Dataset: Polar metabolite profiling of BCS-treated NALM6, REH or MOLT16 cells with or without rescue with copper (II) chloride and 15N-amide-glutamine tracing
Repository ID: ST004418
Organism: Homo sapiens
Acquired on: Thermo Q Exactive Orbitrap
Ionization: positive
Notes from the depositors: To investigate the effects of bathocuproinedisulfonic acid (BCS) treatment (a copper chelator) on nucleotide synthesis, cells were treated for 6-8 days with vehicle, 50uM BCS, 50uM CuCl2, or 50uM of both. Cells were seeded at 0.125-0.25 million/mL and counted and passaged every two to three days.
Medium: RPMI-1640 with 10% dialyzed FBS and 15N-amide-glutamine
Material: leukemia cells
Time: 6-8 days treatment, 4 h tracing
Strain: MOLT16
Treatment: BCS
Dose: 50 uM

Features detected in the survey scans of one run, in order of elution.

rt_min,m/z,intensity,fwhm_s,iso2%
3.36,243.112,2.4e5,13,-
3.36,193.078,1.9e5,23,-
3.36,178.159,1.7e5,65,-
3.36,180.175,1.4e5,22,-
3.36,297.133,1.1e5,18,-
3.39,207.074,7.1e5,16,-
3.39,329.096,5.9e5,17,-
3.39,127.039,2.0e5,20,-
3.39,397.086,1.6e5,28,-
3.39,182.093,1.6e5,13,-
3.39,289.091,1.5e5,13,-
3.39,329.004,1.5e5,41,-
3.39,343.129,1.5e5,9,-
3.41,910.847,6.2e5,20,39
3.41,222.097,2.6e5,13,-
3.41,595.044,2.5e5,17,-
3.41,284.294,2.2e5,64,-
3.41,188.092,1.8e5,76,-
3.41,154.050,1.2e5,23,-
3.41,596.038,1.2e5,9,-
3.41,255.061,1.1e5,12,-
3.41,273.107,1.1e5,9,-
3.44,158.081,2.3e5,60,-
3.44,169.061,2.3e5,35,-
3.44,284.123,2.2e5,39,-
3.44,100.039,2.1e5,16,-
3.44,134.081,2.1e5,16,-
3.44,453.161,1.7e5,36,-
3.44,187.072,1.6e5,26,-
3.44,328.063,1.6e5,13,-
3.44,239.175,1.6e5,17,-
3.44,354.128,1.5e5,54,-
3.44,472.915,1.3e5,16,-
3.44,158.118,1.3e5,7,-
3.44,274.091,1.3e5,13,-
3.44,318.080,1.2e5,20,-
3.46,214.071,7.2e5,63,-
3.46,152.071,4.4e5,16,-
3.46,142.050,3.9e5,29,-
3.46,186.090,3.0e5,28,-
3.46,287.123,2.0e5,82,-
3.46,271.044,1.6e5,7,-
3.46,163.112,1.1e5,16,-
3.46,200.103,1.1e5,16,-
3.46,470.032,1.1e5,10,-
3.48,594.041,7.5e5,20,-
3.48,328.076,2.4e5,45,-
3.48,327.007,1.4e5,25,-
3.48,289.065,1.4e5,15,-
3.51,165.066,6.9e5,30,-
3.51,905.891,5.3e5,26,-
3.51,159.077,4.8e5,86,-
3.51,232.154,4.0e5,22,-
3.51,113.073,3.2e5,17,-
3.51,124.039,2.6e5,38,-
3.51,134.060,1.2e5,14,-
3.53,467.909,5.6e5,25,-
3.53,548.011,2.9e5,28,-
3.53,323.103,2.0e5,15,-
3.53,307.084,1.3e5,15,-
3.56,894.847,4.3e5,16,35
3.56,269.112,3.9e5,42,-
3.56,907.888,2.5e5,25,-
3.56,235.069,2.5e5,20,-
3.56,114.068,2.2e5,17,-
3.56,188.129,1.3e5,23,-
3.56,198.076,1.1e5,9,-
3.58,235.007,3.4e5,20,-
3.58,532.016,2.4e5,26,-
3.58,599.057,2.2e5,20,-
3.58,906.894,2.0e5,32,-
3.58,115.039,1.7e5,23,-
3.58,572.008,1.7e5,15,-
3.58,97.102,1.4e5,23,-
3.58,213.059,1.3e5,20,-
3.58,97.652,1.3e5,12,-
3.58,766.532,1.1e5,7,-
3.60,468.903,6.4e5,25,-
3.60,156.077,4.9e5,17,-
3.60,269.045,4.7e5,13,-
3.60,138.066,2.4e5,15,-
3.60,484.901,1.9e5,33,-
3.60,461.358,1.7e5,41,-
3.60,681.477,1.6e5,39,-
3.60,200.184,1.6e5,28,-
3.60,209.154,1.3e5,30,-
3.63,174.076,7.4e5,74,-
3.63,234.133,5.1e5,41,-
3.63,260.112,3.9e5,20,-
3.63,270.315,3.2e5,61,-
3.63,84.044,1.9e5,30,-
3.63,297.134,1.4e5,51,-
3.63,118.065,1.3e5,23,-
3.63,247.088,1.2e5,23,-
3.63,237.087,9.6e4,9,-
3.65,359.107,7.7e5,29,-
3.65,150.055,3.2e5,20,-
3.65,848.895,3.0e5,27,-
3.65,173.092,1.5e5,26,-
3.65,252.034,1.1e5,12,-
3.68,199.027,2.2e5,17,-
3.68,483.908,1.9e5,45,-
3.68,537.193,1.4e5,64,-
3.68,395.087,1.4e5,10,-
3.68,370.123,1.4e5,12,-
3.68,774.629,1.3e5,14,-
3.68,270.115,1.0e5,10,-
3.70,186.076,8.8e5,78,-
3.70,685.015,4.8e5,22,-
3.70,144.066,3.6e5,33,-
3.70,150.103,1.7e5,33,-
3.70,290.094,1.6e5,12,-
3.70,422.976,1.4e5,6,-
3.70,127.050,1.4e5,10,-
3.70,123.092,1.2e5,16,-
3.73,153.066,3.7e5,87,-
3.73,216.106,3.4e5,64,-
3.73,523.956,2.7e5,38,-
3.73,502.244,2.0e5,57,-
3.73,420.317,1.9e5,123,-
3.73,272.087,1.5e5,20,-
3.73,194.085,1.5e5,7,-
3.73,128.107,1.3e5,98,-
3.73,190.108,1.3e5,20,-
3.75,193.159,1.0e5,14,-
3.77,239.078,1.9e5,25,-
3.77,442.911,1.9e5,49,-
3.77,837.610,1.5e5,14,-
3.77,172.141,1.3e5,66,-
3.77,352.113,9.1e4,13,-
3.80,239.056,1.8e5,14,-
3.80,224.103,1.4e5,10,-
3.80,208.170,1.4e5,13,-
3.80,157.170,1.3e5,23,-
3.80,194.045,1.2e5,27,-
3.82,154.050,3.1e5,25,-
3.82,721.503,1.8e5,48,-
3.82,306.005,1.6e5,19,-
3.82,84.620,1.5e5,7,-
3.82,90.546,1.4e5,36,-
3.82,174.103,1.3e5,16,-
3.82,331.112,1.1e5,10,-
3.82,448.232,1.1e5,10,-
3.82,228.232,9.6e4,9,-
3.85,257.088,5.8e5,52,-
3.85,255.097,4.5e5,33,-
3.85,487.005,4.0e5,45,-
3.85,246.060,2.0e5,42,-
3.85,309.226,1.5e5,22,-
3.85,160.061,1.4e5,19,-
3.85,281.139,1.3e5,13,-
3.87,324.016,7.4e5,14,-
3.87,359.053,6.4e5,16,-
3.87,270.060,2.1e5,41,-
3.87,257.098,1.7e5,19,-
3.87,72.044,1.5e5,25,-
3.87,431.092,1.4e5,29,-
3.89,412.935,4.5e5,52,-
3.89,252.107,4.4e5,25,-
3.89,411.943,4.4e5,59,-
3.89,206.083,1.6e5,32,-
3.89,150.079,1.2e5,20,-
3.89,313.142,9.5e4,7,-
3.89,198.149,9.1e4,10,-
3.92,269.076,4.9e5,69,-
3.92,312.114,1.7e5,99,-
3.92,178.050,1.7e5,20,-
3.94,341.096,8.7e5,64,-
3.94,449.968,7.2e5,65,-
3.94,81.045,2.1e5,121,-
3.94,233.085,1.9e5,42,-
3.94,176.092,1.8e5,45,-
3.94,267.097,1.4e5,51,-
3.97,140.082,1.8e5,13,-
3.97,721.554,1.0e5,10,-
3.99,139.050,5.2e5,12,-
3.99,150.113,2.8e5,19,-
3.99,343.102,1.7e5,9,-
3.99,254.084,1.4e5,20,-
4.01,399.102,3.4e5,36,-
4.01,86.060,2.0e5,51,-
4.01,163.112,1.1e5,9,-
4.01,199.144,1.0e5,17,-
4.04,104.071,8.3e5,33,-
4.04,184.072,4.1e5,17,-
4.04,449.980,2.7e5,53,-
4.04,270.096,1.9e5,26,-
4.04,163.133,1.5e5,49,-
4.04,205.086,1.2e5,65,-
4.04,237.087,1.1e5,9,-
4.04,328.110,9.1e4,13,-
4.06,446.010,8.1e5,55,-
4.06,843.940,6.0e5,43,-
4.06,111.493,2.6e5,62,-
4.06,265.062,2.3e5,46,-
4.06,342.100,1.7e5,65,-
4.06,262.201,1.1e5,12,-
4.06,772.613,1.0e5,10,-
4.06,140.034,1.0e5,12,-
4.06,772.579,9.0e4,7,-
